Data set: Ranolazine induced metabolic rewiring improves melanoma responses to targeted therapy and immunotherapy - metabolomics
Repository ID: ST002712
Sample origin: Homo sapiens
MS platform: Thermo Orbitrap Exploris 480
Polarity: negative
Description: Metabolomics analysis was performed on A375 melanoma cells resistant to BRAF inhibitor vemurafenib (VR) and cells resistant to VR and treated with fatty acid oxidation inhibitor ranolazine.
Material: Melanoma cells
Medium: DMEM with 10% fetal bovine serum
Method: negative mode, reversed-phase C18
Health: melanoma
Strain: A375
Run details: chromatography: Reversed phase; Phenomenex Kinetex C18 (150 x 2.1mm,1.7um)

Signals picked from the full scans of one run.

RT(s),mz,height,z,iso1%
185,533.455,3.6e5,1,46
185,65.059,2.5e5,-,-
185,495.318,2.1e5,1,35
185,291.210,1.4e5,-,-
185,355.158,9.3e4,-,-
185,315.254,7.3e4,-,-
185,655.456,6.9e4,-,-
185,68.171,6.0e4,-,-
185,115.921,5.6e4,-,-
185,138.890,5.1e4,-,-
186,161.914,4.7e5,-,-
186,275.054,4.7e5,-,-
186,879.636,1.5e5,-,-
186,418.344,1.5e5,-,-
186,561.438,1.3e5,-,-
186,175.080,9.1e4,-,-
186,162.914,8.2e4,-,-
186,313.192,2.1e5,-,-
186,340.210,1.4e5,-,-
186,159.942,1.2e5,-,-
186,227.402,3.0e5,-,-
186,324.224,7.7e4,-,-
187,171.048,8.9e4,-,-
187,319.264,6.3e4,-,-
187,291.200,5.9e4,-,-
187,159.067,5.8e5,-,-
187,173.083,2.3e5,-,-
187,143.035,9.7e4,-,-
187,731.437,5.7e4,-,-
187,417.340,6.8e5,-,-
187,135.895,6.5e5,-,-
187,457.226,5.5e5,1,25
187,341.174,5.2e5,-,-
187,397.254,3.5e5,-,-
187,132.900,3.3e5,-,-
187,614.358,3.3e5,1,34
187,343.171,2.6e5,-,-
187,899.565,2.6e5,-,-
187,403.324,2.5e5,-,-
187,704.569,2.3e5,1,40
